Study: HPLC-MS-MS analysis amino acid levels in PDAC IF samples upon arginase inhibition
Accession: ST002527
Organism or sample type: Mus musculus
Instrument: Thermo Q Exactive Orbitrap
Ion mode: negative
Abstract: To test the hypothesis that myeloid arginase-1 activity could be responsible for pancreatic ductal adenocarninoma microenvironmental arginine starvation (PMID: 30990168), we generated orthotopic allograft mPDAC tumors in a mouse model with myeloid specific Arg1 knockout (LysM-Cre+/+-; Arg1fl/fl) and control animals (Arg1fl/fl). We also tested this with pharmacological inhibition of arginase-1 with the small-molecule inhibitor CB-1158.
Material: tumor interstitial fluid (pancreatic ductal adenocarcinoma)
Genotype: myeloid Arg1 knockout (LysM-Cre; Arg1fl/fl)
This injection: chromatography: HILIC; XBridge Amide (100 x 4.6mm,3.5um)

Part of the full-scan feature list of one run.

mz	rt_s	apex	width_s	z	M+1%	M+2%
167.0715	203	6.6e4	14	-	-	-
156.9978	203	6.4e4	38	-	-	-
267.0906	203	5.4e4	21	-	-	-
409.2786	203	5.3e4	12	-	-	-
368.2352	203	4.2e4	11	-	-	-
397.2497	203	3.8e4	14	-	-	-
382.2501	203	3.7e4	12	-	-	-
122.0329	203	3.6e4	212	-	-	-
217.0117	203	3.2e4	33	-	-	-
279.1239	203	3.0e4	12	-	-	-
157.0505	203	2.9e4	115	-	-	-
365.2375	203	2.8e4	8	-	-	-
197.0932	203	2.7e4	47	-	-	-
421.2780	203	2.6e4	9	-	-	-
318.0134	203	2.4e4	6	-	-	-
126.0561	203	2.1e4	101	-	-	-
451.3255	203	1.9e4	9	-	-	-
351.2214	205	3.7e4	12	-	-	-
259.1703	205	2.5e4	9	-	-	-
121.0139	205	2.0e4	40	-	-	-
265.0750	206	6.2e5	33	1	8	4
321.2108	206	1.6e5	12	1	20	-
473.4002	206	1.3e5	12	1	26	-
215.0149	206	6.3e4	15	-	-	-
487.3795	206	4.7e4	9	-	-	-
138.9876	206	4.1e4	34	-	-	-
241.0633	206	3.2e4	7	-	-	-
119.0312	206	2.7e4	69	-	-	-
119.0315	206	2.1e4	12	-	-	-
158.9392	208	6.4e5	45	-	-	-
105.9604	208	6.0e5	10	-	-	-
337.2059	208	4.2e5	15	-	-	-
396.2478	208	2.6e5	16	-	-	-
489.3953	208	1.8e5	10	1	24	-
367.2318	208	1.6e5	14	-	-	-
194.9059	208	1.5e5	10	-	-	-
159.9393	208	8.2e4	25	-	-	-
236.9530	208	7.8e4	10	-	-	-
225.0252	208	7.0e4	13	-	-	-
220.9414	208	6.5e4	9	-	-	-
259.8162	208	5.7e4	8	-	-	-
301.0519	208	5.1e4	26	-	-	-
157.0870	208	3.8e4	114	-	-	-
242.0557	208	3.1e4	6	-	-	-
379.2318	208	2.5e4	7	-	-	-
180.0416	208	2.5e4	34	-	-	-
148.0616	208	2.0e4	48	-	-	-
135.8948	209	3.7e5	15	-	-	-
300.0685	209	3.5e5	12	-	-	-
279.1636	209	2.8e5	16	1	13	-
353.2160	209	2.7e5	13	1	25	-
255.8222	209	1.8e5	9	-	-	-
257.8193	209	1.8e5	9	-	-	-
149.0096	209	1.7e5	19	-	-	-
153.8687	209	1.5e5	8	-	-	-
266.8886	209	9.8e4	12	-	-	-
299.0724	209	8.3e4	10	-	-	-
264.8909	209	7.7e4	12	-	-	-
155.8657	209	7.3e4	9	-	-	-
162.8426	209	5.4e4	10	-	-	-
269.2122	209	4.5e4	43	-	-	-
222.9386	209	4.3e4	9	-	-	-
431.2264	209	3.7e4	9	-	-	-
310.8388	209	3.5e4	8	-	-	-
351.0545	209	2.8e4	9	-	-	-
141.0630	209	2.4e4	14	-	-	-
212.0026	209	2.3e4	6	-	-	-
417.2112	211	3.5e5	14	-	-	-
98.9490	211	2.4e5	9	-	-	-
381.2318	211	2.2e5	13	-	-	-
148.9526	211	2.0e5	9	-	-	-
132.9003	211	1.9e5	13	-	-	-
266.9968	211	1.5e5	9	-	-	-
137.8919	211	1.2e5	15	-	-	-
425.2588	211	1.2e5	10	-	-	-
105.9893	211	1.1e5	9	-	-	-
100.9461	211	8.5e4	7	-	-	-
171.8318	211	7.6e4	12	-	-	-
437.1769	211	6.7e4	6	-	-	-
268.1471	211	6.5e4	10	-	-	-
479.2254	211	4.0e4	7	-	-	-
373.0454	211	3.3e4	8	-	-	-
443.2474	212	4.5e5	10	1	29	11
229.0176	212	4.3e5	12	-	-	-
166.0406	212	3.3e5	16	-	-	-
335.0598	212	2.7e5	13	-	-	-
225.0621	212	2.5e5	16	-	-	-
195.8110	212	2.4e5	13	-	-	-
259.0994	212	1.3e5	12	-	-	-
423.1626	212	1.3e5	12	-	-	-
199.8052	212	1.3e5	13	-	-	-
278.9159	212	1.2e5	9	-	-	-
277.0525	212	1.2e5	13	-	-	-
407.1871	212	7.5e4	7	-	-	-
217.0175	212	6.9e4	10	-	-	-
349.0022	212	6.1e4	6	-	-	-
195.0875	212	6.1e4	52	-	-	-
81.2981	212	3.9e4	7	-	-	-
299.0266	212	3.3e4	7	-	-	-
242.1763	214	5.0e5	10	1	14	-
377.0713	214	3.2e5	17	-	-	-
197.8080	214	2.7e5	17	-	-	-
473.2831	214	2.6e5	19	1	29	-
91.0221	214	1.7e5	16	-	-	-
393.1730	214	1.2e5	7	-	-	-
183.0110	214	1.2e5	17	-	-	-
387.0994	214	1.1e5	9	-	-	-
234.9751	214	9.6e4	24	-	-	-
118.0511	214	6.2e4	219	-	-	-
217.9765	214	6.1e4	7	-	-	-
136.9913	214	4.2e4	215	-	-	-
263.1288	215	7.4e5	17	1	18	-
267.1437	215	5.1e5	13	-	-	-
397.2271	215	4.9e5	14	-	-	-
249.1498	215	3.4e5	11	-	-	-
409.1476	215	1.5e5	11	-	-	-
307.1953	215	1.3e5	19	-	-	-
247.1703	215	1.1e5	10	-	-	-
223.0824	215	8.5e4	42	-	-	-
220.1469	215	4.8e4	6	-	-	-
314.0779	216	6.4e5	11	-	-	-
437.2914	216	6.3e5	11	1	47	-
233.1547	216	4.9e5	13	-	-	-
445.3543	216	4.3e5	13	1	32	-
97.3246	216	3.6e5	4	-	-	-
339.9787	216	3.6e5	15	-	-	-
315.1369	216	3.3e5	11	-	-	-
417.5455	216	2.8e5	7	-	-	-
418.2149	216	2.3e5	13	-	-	-
413.3785	216	2.2e5	5	-	-	-
441.2525	216	2.1e5	14	-	-	-
457.2258	216	2.0e5	7	-	-	-
245.0836	216	2.0e5	13	-	-	-
421.3097	216	1.9e5	11	-	-	-
337.1846	216	1.8e5	13	-	-	-
416.4255	216	1.7e5	5	-	-	-
98.3214	216	1.6e5	11	-	-	-
104.5834	216	1.4e5	11	-	-	-
441.2777	216	1.3e5	6	-	-	-
427.1891	216	1.0e5	8	-	-	-
275.0054	216	1.0e5	13	-	-	-
371.0677	216	9.7e4	5	-	-	-
265.1804	216	7.9e4	11	-	-	-
299.0443	216	6.8e4	11	-	-	-
104.3325	218	6.6e5	11	-	-	-
361.1886	218	5.5e5	11	-	-	-
315.0753	218	5.1e5	11	-	-	-
417.0926	218	4.4e5	14	-	-	-
323.1689	218	3.5e5	11	-	-	-
301.1659	218	3.4e5	11	-	-	-
463.2906	218	3.1e5	13	-	-	-
439.2460	218	2.6e5	11	-	-	-
209.0856	218	2.2e5	14	-	-	-
431.3379	218	2.2e5	13	-	-	-
461.2912	218	1.7e5	5	-	-	-
420.2975	218	1.7e5	8	-	-	-
172.9581	218	1.6e5	20	-	-	-
259.0829	218	1.6e5	13	-	-	-
465.3219	218	1.4e5	8	-	-	-
100.7370	218	1.3e5	8	-	-	-
393.0679	218	1.3e5	8	-	-	-
219.0875	218	9.6e4	10	-	-	-
298.0470	218	7.5e4	8	-	-	-
119.0501	218	6.2e4	11	-	-	-
203.0021	219	7.3e5	18	-	-	-
97.3246	219	5.7e5	7	-	-	-
365.3432	219	4.8e5	11	-	-	-
337.3118	219	3.0e5	11	-	-	-
309.1536	219	2.6e5	13	-	-	-
459.3337	219	2.1e5	11	-	-	-
307.1584	219	1.8e5	11	-	-	-
206.1632	219	1.8e5	17	-	-	-
390.0974	219	1.7e5	8	-	-	-
275.1499	219	1.2e5	7	-	-	-
117.9287	219	1.2e5	18	-	-	-
311.9751	219	9.4e4	8	-	-	-
359.2964	220	6.1e5	13	1	27	-
379.2625	220	5.6e5	13	1	29	30
363.3277	220	5.3e5	11	-	-	-
461.3485	220	4.4e5	9	-	-	-
389.0861	220	3.8e5	10	-	-	-
369.0507	220	3.8e5	10	-	-	-
357.2807	220	3.3e5	9	-	-	-
413.2459	220	2.9e5	18	-	-	-
355.2644	220	2.1e5	10	-	-	-
168.9896	220	1.9e5	11	-	-	-
289.1655	220	1.7e5	10	-	-	-
387.2752	220	1.6e5	11	-	-	-
371.2798	220	1.6e5	7	-	-	-
221.1548	220	1.4e5	11	-	-	-
97.5755	220	1.2e5	8	-	-	-
205.0719	220	1.1e5	11	-	-	-
115.0765	220	9.1e4	11	-	-	-
213.0227	220	8.7e4	15	-	-	-
437.3044	222	6.4e5	10	1	29	53
241.0568	222	5.9e5	10	-	-	-
413.1978	222	5.3e5	13	-	-	-
335.2960	222	4.5e5	13	-	-	-
456.2034	222	4.0e5	13	-	-	-
251.1292	222	3.1e5	16	-	-	-
429.1953	222	2.5e5	17	-	-	-
333.2802	222	2.4e5	16	-	-	-
215.0021	222	2.4e5	11	-	-	-
414.2854	222	2.2e5	11	-	-	-
311.2962	222	2.1e5	18	-	-	-
283.1371	222	2.1e5	14	-	-	-
79.9569	222	1.9e5	13	-	-	-
398.2923	222	1.5e5	10	-	-	-
212.9794	222	1.1e5	20	-	-	-
129.0922	222	1.0e5	7	-	-	-
240.0588	223	5.8e5	13	-	-	-
245.0129	223	3.2e5	11	-	-	-
204.9813	223	3.0e5	15	-	-	-
380.2300	223	2.9e5	16	-	-	-
429.2405	223	2.5e5	14	-	-	-
457.2052	223	2.0e5	6	-	-	-
200.9867	223	1.2e5	15	-	-	-
79.9553	223	1.1e5	13	-	-	-
118.0542	223	8.4e4	15	-	-	-
214.0512	225	4.1e5	10	-	-	-
109.0294	225	3.2e5	11	-	-	-
224.0278	225	1.2e5	23	-	-	-
385.2362	226	6.9e5	16	1	40	-
403.2712	226	5.7e5	14	1	26	-
343.2856	226	4.9e5	13	-	-	-
363.2523	226	4.4e5	21	-	-	-
75.8101	226	3.9e5	13	-	-	-
70.3138	226	3.0e5	13	-	-	-
92.9280	226	2.5e5	18	-	-	-
437.2687	226	2.5e5	14	-	-	-
405.2421	226	2.0e5	13	-	-	-
110.8990	226	2.0e5	15	-	-	-
94.9251	226	2.0e5	16	-	-	-
223.1339	226	1.0e5	18	-	-	-
375.2209	228	7.3e5	10	1	22	-
439.2838	228	5.5e5	10	-	-	-
317.2252	228	5.3e5	11	-	-	-
341.2694	228	5.3e5	11	1	31	-
295.2650	228	4.6e5	14	-	-	-
377.2370	228	4.5e5	13	-	-	-
216.0562	228	4.1e5	11	-	-	-
463.3279	228	3.7e5	11	-	-	-
489.2126	228	3.2e5	8	-	-	-
108.9019	228	3.1e5	17	-	-	-
465.1688	228	2.3e5	11	-	-	-
93.0343	228	2.3e5	7	-	-	-
324.2547	228	1.8e5	7	-	-	-
293.0164	228	1.8e5	10	-	-	-
291.2322	228	1.5e5	17	-	-	-
187.0978	228	1.4e5	10	-	-	-
223.0825	228	1.3e5	20	-	-	-
149.0608	228	1.2e5	15	-	-	-
70.0609	228	1.2e5	5	-	-	-
176.9866	228	1.1e5	8	-	-	-
69.4225	228	1.1e5	10	-	-	-
164.0720	228	1.0e5	33	-	-	-
117.0751	228	1.0e5	154	-	-	-
63.8097	229	7.9e5	11	-	-	-
363.2102	229	6.1e5	13	1	22	43
69.8099	229	5.4e5	11	-	-	-
399.2216	229	5.0e5	13	-	-	-
173.9910	229	4.0e5	10	-	-	-
171.1029	229	2.7e5	14	-	-	-
377.1657	229	2.5e5	14	-	-	-
298.2386	229	2.5e5	8	-	-	-
126.9051	229	2.4e5	25	-	-	-
230.9971	229	2.3e5	13	-	-	-
265.2172	229	2.2e5	7	-	-	-
385.0460	229	2.1e5	10	-	-	-
66.7086	229	2.0e5	11	-	-	-
448.1743	229	1.9e5	8	-	-	-
405.2859	229	1.7e5	10	-	-	-
333.0897	229	1.5e5	7	-	-	-
423.1394	229	1.4e5	8	-	-	-
66.9433	229	1.3e5	7	-	-	-
189.9859	229	1.2e5	10	-	-	-
72.7172	229	6.7e4	7	-	-	-
275.2015	230	6.6e5	10	-	-	-
361.0018	230	5.9e5	8	-	-	-
252.0100	230	5.9e5	11	-	-	-
339.2549	230	5.3e5	11	-	-	-
313.2386	230	3.9e5	11	-	-	-
381.2420	230	3.7e5	14	-	-	-
239.1294	230	2.7e5	14	-	-	-
431.2202	230	2.6e5	8	-	-	-
256.2480	230	2.6e5	11	-	-	-
291.0800	230	2.5e5	6	-	-	-
355.3215	230	2.4e5	10	-	-	-
349.2058	230	1.7e5	8	-	-	-
63.3058	230	9.3e4	8	-	-	-
160.0617	230	7.7e4	14	-	-	-
195.0877	230	7.5e4	11	-	-	-
299.2018	232	5.2e5	11	-	-	-
255.3420	232	5.1e5	13	-	-	-
255.1866	232	3.6e5	13	-	-	-
351.1949	232	3.5e5	10	-	-	-
279.3605	232	3.2e5	14	-	-	-
291.2091	232	2.2e5	10	-	-	-
322.2389	232	2.1e5	11	-	-	-
313.1926	232	1.7e5	10	-	-	-
375.1949	232	1.6e5	7	-	-	-
301.2388	232	1.6e5	7	-	-	-
202.0181	232	1.6e5	8	-	-	-
145.0493	232	1.5e5	19	-	-	-
459.1666	232	1.3e5	7	-	-	-
132.9002	232	9.2e4	11	-	-	-
381.2216	233	4.8e5	8	-	-	-
307.2041	233	4.3e5	6	-	-	-
149.9945	233	4.2e5	14	-	-	-
239.2013	233	4.1e5	11	-	-	-
357.2198	233	3.6e5	6	-	-	-
165.0194	233	3.5e5	34	-	-	-
193.0872	233	3.4e5	13	-	-	-
255.6606	233	2.7e5	8	-	-	-
325.2743	233	2.6e5	7	-	-	-
254.8030	233	2.5e5	8	-	-	-
382.2240	233	2.3e5	6	-	-	-
461.1816	233	2.2e5	7	-	-	-
333.2209	233	2.1e5	6	-	-	-
477.3952	233	1.1e5	11	-	-	-
363.1823	233	8.2e4	6	-	-	-
105.9604	233	6.8e4	8	-	-	-
247.1703	235	5.0e5	9	-	-	-
290.1971	235	2.2e5	9	-	-	-
407.0075	235	2.0e5	7	-	-	-
287.1501	235	1.3e5	7	-	-	-
138.0197	236	6.5e5	10	-	-	-
417.2051	236	2.2e5	7	-	-	-
401.2309	236	1.8e5	6	1	31	-
237.1859	236	1.4e5	9	-	-	-
299.0259	236	9.8e4	7	-	-	-
475.3803	236	9.1e4	13	-	-	-
179.0715	236	5.5e4	15	-	-	-
430.0139	237	3.8e5	6	-	-	-
213.1861	237	3.5e5	12	-	-	-
344.1545	237	3.1e5	9	-	-	-
431.0518	237	2.2e5	12	-	-	-
447.3485	237	1.1e5	14	-	-	-
479.4117	237	1.1e5	4	-	-	-
79.8090	237	9.5e4	7	-	-	-
155.0715	237	8.0e4	18	-	-	-
427.2737	237	7.1e4	6	-	-	-
329.1890	237	6.9e4	12	-	-	-
307.2279	239	1.5e5	11	-	-	-
179.1806	239	8.1e4	6	-	-	-
283.2279	239	7.6e4	15	-	-	-
169.8776	239	7.4e4	14	-	-	-
165.0558	240	4.8e4	20	-	-	-
173.1184	240	3.5e4	9	-	-	-
331.2050	242	3.5e5	11	-	-	-
151.0402	242	3.5e5	18	-	-	-
211.1705	242	3.4e5	12	1	15	-
188.0025	242	2.3e5	9	-	-	-
219.1060	242	1.4e5	11	-	-	-
333.2018	242	1.1e5	9	-	-	-
128.0530	242	8.8e4	18	-	-	-
253.1809	242	8.1e4	16	-	-	-
292.1998	242	6.3e4	9	-	-	-
267.0904	242	4.2e4	44	-	-	-
136.0167	242	3.8e4	6	-	-	-
405.2289	243	6.5e5	11	1	25	-
305.1606	243	6.2e5	11	1	16	-
339.1452	243	5.2e5	11	1	18	-
237.1498	243	4.8e5	11	-	-	-
177.1650	243	3.9e5	9	1	14	-
167.8777	243	1.1e5	18	-	-	-
249.1494	243	8.8e4	14	-	-	-
473.3637	243	7.9e4	15	-	-	-
445.3324	243	6.2e4	19	-	-	-
302.1435	243	5.1e4	6	-	-	-
266.0784	243	4.8e4	14	-	-	-
113.0608	243	4.6e4	22	-	-	-
136.0405	243	4.3e4	32	-	-	-
209.1548	245	2.9e5	9	-	-	-
185.1548	245	2.0e5	12	-	-	-
245.1397	245	1.3e5	14	-	-	-
345.2073	245	1.1e5	11	-	-	-
249.0325	245	1.0e5	9	-	-	-
257.2126	245	8.3e4	16	-	-	-
483.1299	245	8.2e4	8	-	-	-
481.1324	245	6.5e4	6	-	-	-
191.1443	245	5.1e4	6	-	-	-
185.0820	245	4.7e4	34	-	-	-
146.0249	245	4.4e4	19	-	-	-
341.0202	245	4.2e4	6	-	-	-
253.0507	245	4.1e4	9	-	-	-
421.3328	245	3.2e4	17	-	-	-
335.2230	247	7.7e5	12	1	20	-
359.2231	247	6.3e5	12	1	19	-
281.2125	247	2.6e5	9	-	-	-
417.1561	247	2.5e5	11	1	27	-
175.1493	247	1.2e5	10	-	-	-
255.1972	247	9.6e4	16	-	-	-
477.1770	247	8.6e4	15	-	-	-
393.2049	247	8.5e4	14	-	-	-
429.1017	247	8.4e4	8	-	-	-
431.0985	247	6.5e4	6	-	-	-
189.1286	247	6.5e4	7	-	-	-
303.1731	247	6.2e4	8	-	-	-
219.1389	247	5.5e4	12	-	-	-
